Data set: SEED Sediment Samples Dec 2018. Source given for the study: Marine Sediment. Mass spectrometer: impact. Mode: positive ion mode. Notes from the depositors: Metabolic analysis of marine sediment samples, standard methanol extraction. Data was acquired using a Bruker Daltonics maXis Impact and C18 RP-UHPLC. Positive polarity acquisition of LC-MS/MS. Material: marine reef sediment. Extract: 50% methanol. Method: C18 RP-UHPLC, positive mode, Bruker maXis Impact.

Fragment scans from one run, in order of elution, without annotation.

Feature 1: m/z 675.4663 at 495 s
675.467   100
200.954   14
336.924   4
672.941   3
128.952   3
158.964   3
672.431   3
216.922   2
226.958   2
404.913   1

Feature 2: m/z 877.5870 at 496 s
877.587   100

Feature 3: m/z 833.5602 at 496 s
833.560   100

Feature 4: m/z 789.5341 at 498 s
789.534   100

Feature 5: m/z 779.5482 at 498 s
779.550   100
309.278   6
226.954   1
133.085   1
174.953   1
708.937   1
310.278   1
177.111   1
378.909   1

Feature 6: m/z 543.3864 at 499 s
543.387   100
200.954   11
311.300   4
158.966   3

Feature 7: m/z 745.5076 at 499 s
745.508   100

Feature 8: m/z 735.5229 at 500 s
735.523   100
309.281   1
200.954   1

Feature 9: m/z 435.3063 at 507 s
435.308   100

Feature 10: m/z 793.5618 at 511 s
793.562   100
226.950   10
200.952   5
790.526   4
437.197   3
158.966   2
140.068   2

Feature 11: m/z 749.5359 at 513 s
749.536   100
226.950   7
200.949   4
216.921   4
158.965   3
410.851   2

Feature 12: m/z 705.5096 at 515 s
705.508   100
226.951   16
158.963   4
703.476   4
90.974   3
644.008   3
200.956   3
362.929   3
368.886   3
430.910   2
702.485   2

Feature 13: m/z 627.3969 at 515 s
627.396   100
624.032   35
226.950   18
542.012   5
625.034   5
216.923   5
90.976   4
158.964   4
395.373   3
477.989   3

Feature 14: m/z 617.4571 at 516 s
617.457   100
540.005   16
477.987   6
583.369   5
558.015   5
583.878   4
393.969   4
475.991   3
455.985   2
331.954   2
413.977   2
226.952   2
584.379   1
415.972   1

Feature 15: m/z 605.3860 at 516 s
605.383   100
200.951   28
216.922   8
336.922   6
226.948   6
311.298   3
603.451   3

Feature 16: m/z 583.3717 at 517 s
583.370   100
311.296   2
184.888   2
158.965   2
312.294   1
558.014   1

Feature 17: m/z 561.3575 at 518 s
561.357   100
559.128   2
559.516   2
311.296   2
200.950   1
226.950   1
128.952   1
216.928   1
559.375   1

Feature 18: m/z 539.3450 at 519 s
539.344   100
200.951   8
311.292   4
256.259   1
282.276   1
312.296   1
158.963   1

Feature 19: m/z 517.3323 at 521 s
517.332   100
311.293   3
128.951   1
184.887   1

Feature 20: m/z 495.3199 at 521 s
495.319   100
311.294   6
90.977   4
184.887   4
158.964   3
226.950   2

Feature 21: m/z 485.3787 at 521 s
485.378   100
311.294   13
184.887   4
200.953   3
283.266   2
216.922   2
256.258   2
228.231   2

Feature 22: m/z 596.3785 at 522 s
596.377   100
200.950   11
326.900   4
312.319   3
216.921   3
311.292   3
593.372   2
158.962   2
90.977   2
128.955   2

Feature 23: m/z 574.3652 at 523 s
574.365   100
158.964   4
184.892   3
571.353   2

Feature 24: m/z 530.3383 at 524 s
530.339   100
200.950   8
158.961   1
337.305   1
120.987   1

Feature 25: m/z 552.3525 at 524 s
552.351   100
550.623   13
158.962   4
90.974   3
128.952   3
337.308   3
252.870   3
216.923   3
242.848   3

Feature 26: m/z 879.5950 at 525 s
879.597   100
226.950   2
877.583   1
336.928   1
158.963   1
404.915   1
216.920   1
876.566   1

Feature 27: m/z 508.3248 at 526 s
508.325   100
283.260   2
184.887   2

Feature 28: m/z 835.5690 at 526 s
835.571   100
833.554   5
226.950   4
362.921   1
158.964   1
90.976   1
200.953   1

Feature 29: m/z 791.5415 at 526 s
791.544   100
789.530   2

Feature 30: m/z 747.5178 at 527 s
747.517   100
200.951   1
226.950   1
336.924   1

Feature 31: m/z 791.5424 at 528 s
791.542   100
789.526   29
226.948   7
200.951   5
90.975   5
769.482   4
768.810   3
769.137   3
158.961   3
394.886   2
352.894   2

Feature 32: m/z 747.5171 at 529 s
747.516   100
745.502   86
200.950   36
336.924   11
226.951   9
216.918   8
158.963   6
744.970   4
404.832   4
337.936   4
724.780   4
140.064   4
218.914   3
404.905   3

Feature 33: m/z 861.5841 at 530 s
861.584   100
226.949   2
200.950   1
158.964   1
837.845   1
394.879   1

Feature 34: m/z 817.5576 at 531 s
817.558   100
226.950   2
793.822   1
200.951   1
794.155   1

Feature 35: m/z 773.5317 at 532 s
773.532   100
226.950   2
200.950   1
158.962   1
754.471   1
708.458   1
362.923   1

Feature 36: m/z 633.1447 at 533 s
633.145   100
226.950   6
329.239   2
357.070   2
158.963   2
294.864   2
631.461   1
355.063   1
184.887   1
218.918   1
362.922   1

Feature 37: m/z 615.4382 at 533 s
615.439   100
329.240   10
216.918   8
226.947   6
613.332   5
357.056   5
224.065   3
200.951   3
356.072   3
268.992   3
140.064   3
287.008   3

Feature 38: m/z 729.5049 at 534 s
729.507   100
200.950   4
320.866   2
158.960   2
727.454   2
226.950   2
307.260   1
685.435   1
252.874   1
218.913   1
90.975   1
710.095   1

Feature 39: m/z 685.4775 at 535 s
685.479   100
216.918   3
226.950   2
158.960   2
200.952   2
206.894   1
353.278   1
683.470   1
280.895   1
666.067   1
352.894   1
558.001   1
90.973   1
683.906   1

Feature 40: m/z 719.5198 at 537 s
719.520   100
310.925   1
378.910   1
174.948   1
200.952   1
242.937   1

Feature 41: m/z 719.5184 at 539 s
719.519   100
174.954   9
378.911   7
686.450   7
200.949   6
310.922   6
696.102   5
695.760   4
695.427   4
320.863   3
687.458   3
158.962   3
226.949   3
686.963   3

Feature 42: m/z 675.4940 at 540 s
675.492   100
200.948   9
336.923   3
226.946   1
673.471   1
216.920   1
672.919   1
201.955   1
158.959   1
404.910   1
90.976   1
128.951   1

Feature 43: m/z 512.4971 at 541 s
256.260   100
512.496   94
283.260   72
510.337   27
257.263   20
510.839   13
284.262   8
274.268   7
102.091   5
128.953   5
311.299   4
184.886   4
252.878   4
285.265   3

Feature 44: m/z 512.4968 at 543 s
256.260   100
283.260   76
512.497   71
284.263   19
257.264   17
510.334   8
510.835   7
274.271   5
228.226   5
184.885   4
242.839   3

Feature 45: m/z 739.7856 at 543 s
739.787   100
226.949   27
200.949   20
216.918   19
158.962   14
336.922   13
695.758   12
695.432   10
737.473   10
696.435   9
640.040   8
453.312   8
696.087   8
675.513   7

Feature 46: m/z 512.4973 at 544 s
256.260   100
283.258   82
512.497   82
284.262   19
257.265   13
228.228   7
274.268   7
184.887   6
311.287   5
88.075   3
285.293   3
230.240   2
90.973   2
128.950   2

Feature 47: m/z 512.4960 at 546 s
283.259   100
512.497   96
256.259   91
257.263   27
284.261   15
311.291   13
228.226   10
274.270   8
184.885   4
102.090   3
158.962   3
255.228   3
285.264   3
312.304   3

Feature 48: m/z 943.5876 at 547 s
943.590   100
200.949   6
226.947   5
794.459   5
336.921   4
877.551   3
795.470   3
362.923   3
158.960   2
307.256   2
794.973   2
90.976   2
878.057   2
404.906   2

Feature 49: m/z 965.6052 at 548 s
965.602   100
226.948   19
900.062   11
899.563   8
420.888   6
352.909   5
90.975   5
900.569   4
200.947   4
158.960   4
556.864   4
816.999   4
624.855   3
216.917   3

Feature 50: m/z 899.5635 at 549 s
899.563   100
226.946   12
158.961   8
750.444   5
750.944   5
420.881   4
488.889   4
834.030   4
307.258   3
352.911   3
751.437   3
200.951   3
833.536   3
216.921   3

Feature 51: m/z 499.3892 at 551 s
499.389   100
158.961   13
226.945   8
90.974   6
184.886   3
252.868   1
226.874   1

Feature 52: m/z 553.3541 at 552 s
553.356   100
550.621   54
551.624   22
158.960   17
216.918   14
184.886   9
226.945   6
280.885   5
242.846   4
285.878   3

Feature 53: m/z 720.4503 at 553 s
720.451   100
718.771   14
200.948   8
226.951   7
310.922   5
310.828   3
378.909   3
242.935   3
174.948   3
312.834   2
216.921   2
695.425   2
446.805   2

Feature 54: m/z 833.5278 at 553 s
833.529   100
226.947   58
158.961   24
90.975   15
362.924   13
430.906   11
807.486   9
797.004   8
762.789   8
422.867   7
684.899   7
796.501   7
200.957   6
326.899   6

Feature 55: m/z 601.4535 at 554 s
601.457   100
200.948   22
598.399   8
598.893   6
599.393   5
158.960   4
226.948   4
566.357   2
352.802   2
184.889   2
190.917   2
216.922   2

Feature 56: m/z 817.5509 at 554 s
817.550   100
226.948   30
216.919   22
200.948   17
158.961   13
342.861   8
446.906   6
352.898   5
478.849   5
789.505   5
777.464   4
420.871   4
90.975   4
310.923   4

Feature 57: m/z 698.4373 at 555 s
698.438   100
226.947   15
158.962   5
200.948   4
362.844   3
362.923   3
430.830   2
218.916   2
664.431   2
674.744   2
675.068   2
227.195   2
90.975   2
675.407   1

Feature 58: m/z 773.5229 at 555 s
773.524   100
226.947   5
200.950   2
158.960   2
90.975   1
362.843   1
430.903   1
310.921   1
362.918   1
748.446   1

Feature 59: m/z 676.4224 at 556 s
676.423   100
200.949   14
336.918   4
674.748   3
226.944   2
227.197   2
158.958   1
90.974   1
128.952   1
404.904   1
201.951   1
268.934   1
64.977   1
656.066   1

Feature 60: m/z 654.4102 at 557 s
654.410   100
227.195   3
184.883   1
200.946   1
226.947   1
158.963   1
190.916   1
283.256   1
216.919   1

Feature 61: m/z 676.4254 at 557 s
676.422   100
200.947   56
336.918   24
674.745   16
226.948   7
158.959   5
310.919   4
201.951   3
90.976   3
404.899   3
472.887   3
80.946   3
216.916   2

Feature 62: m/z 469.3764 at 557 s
469.376   100
200.948   11
467.287   2

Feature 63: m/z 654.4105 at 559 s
654.411   100
158.960   3
200.947   2
226.949   2
252.872   1
631.046   1
174.950   1
227.195   1
312.827   1
216.920   1
322.854   1
90.975   1
652.865   1
310.920   1

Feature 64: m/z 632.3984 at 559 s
632.398   100
226.947   3
227.197   2
158.960   1
612.379   1
226.875   1
612.044   1

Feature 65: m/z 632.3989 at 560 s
632.399   100
226.946   4
227.196   2
158.961   1
612.041   1
294.858   1
226.873   1
90.973   1
200.949   1
362.844   1

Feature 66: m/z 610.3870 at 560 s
610.386   100
200.948   6
227.196   2
336.922   1

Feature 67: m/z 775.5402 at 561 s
775.537   100
200.948   30
226.946   14
336.919   13
232.907   12
158.959   12
242.940   11
368.878   8
216.916   8
773.485   7
285.032   6
378.903   6
310.920   6
773.541   6

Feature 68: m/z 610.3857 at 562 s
610.386   100
200.948   6
227.197   2
336.924   1

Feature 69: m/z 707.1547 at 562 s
707.155   100
200.947   10
226.947   5
158.961   3
174.950   3
232.905   2
90.975   2
336.923   2
610.381   2
676.915   2
676.436   2
704.415   2
320.856   2
610.887   2

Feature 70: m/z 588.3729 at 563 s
588.373   100
227.197   2

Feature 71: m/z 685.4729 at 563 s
226.947   100
685.474   94
216.917   67
588.878   66
588.372   53
200.948   28
218.914   28
654.411   25
660.407   23
158.963   23
654.916   21
284.811   17

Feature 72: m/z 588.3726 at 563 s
588.372   100
227.195   1

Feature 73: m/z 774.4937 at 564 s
774.493   100
226.946   18
625.372   17
625.872   11
200.948   7
158.961   4
336.925   4
626.373   4
771.500   3
772.005   2
310.919   2
368.874   2
90.975   2
242.935   2

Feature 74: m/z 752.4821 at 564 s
752.480   100
603.356   15
603.860   12
226.946   5
604.369   5
216.919   4
307.258   2
604.862   2
158.957   1
200.949   1
410.847   1
321.234   1
310.923   1
709.375   1

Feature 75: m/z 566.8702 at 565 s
227.196   100
226.946   78
158.961   64

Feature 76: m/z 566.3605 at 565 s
566.360   100
227.195   1
226.947   1

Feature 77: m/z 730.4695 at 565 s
730.470   100
581.348   20
581.848   9
582.350   6
320.856   2
226.946   2
566.354   1
582.857   1
200.947   1
252.870   1
307.256   1
90.973   1
388.846   1
216.917   1

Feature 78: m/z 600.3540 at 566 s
566.360   100
566.863   83
567.363   32
200.948   24
158.960   7
567.866   7
226.948   6
597.426   6
598.418   5
190.920   2
258.904   2
90.975   2
597.291   2
566.690   2

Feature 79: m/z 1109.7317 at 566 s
1109.732   100
226.947   5
200.949   1
90.974   1
158.961   1
430.905   1
227.195   1
140.064   1
228.198   1
362.916   1

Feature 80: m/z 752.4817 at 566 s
752.481   100
226.948   11
216.919   10
409.282   5
497.339   4
352.888   4
686.443   4
603.363   3
158.960   3
453.310   3
604.365   2
749.447   2
748.793   2
200.946   2

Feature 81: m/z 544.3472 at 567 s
544.347   100
227.197   1
200.948   1

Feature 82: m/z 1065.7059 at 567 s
1065.707   100
226.947   1

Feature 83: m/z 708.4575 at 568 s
708.456   100
200.949   22
559.831   10
559.332   7
544.350   7
226.943   7
336.924   4
158.961   3
560.344   3
216.917   3
368.878   3
541.364   3
560.830   2
232.908   2

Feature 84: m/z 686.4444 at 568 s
686.444   100
537.322   22
537.823   11
538.327   3
226.946   3
218.917   2
321.230   2
216.915   1
200.950   1
158.960   1
538.827   1
184.882   1
307.257   1
684.438   1

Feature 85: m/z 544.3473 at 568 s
544.347   100
200.948   3
216.919   1
226.876   1
252.871   1
227.194   1
184.883   1
294.857   1
320.859   1
80.946   1
64.978   1
226.948   1
227.874   1
158.961   1

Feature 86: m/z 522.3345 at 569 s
522.334   100
184.885   1
252.871   1

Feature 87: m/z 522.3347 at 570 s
522.334   100
184.882   2
252.869   1
158.960   1
519.245   1
216.922   1
226.944   1
64.978   1
320.851   1
200.952   1

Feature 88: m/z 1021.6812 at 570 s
1021.681   100
226.947   1
227.196   1

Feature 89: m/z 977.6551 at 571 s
977.656   100

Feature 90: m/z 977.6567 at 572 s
977.656   100

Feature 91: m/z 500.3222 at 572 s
500.321   100
158.960   32
90.975   19
226.947   18
184.885   11
252.873   9
91.978   2
497.326   2
182.891   2
498.261   1
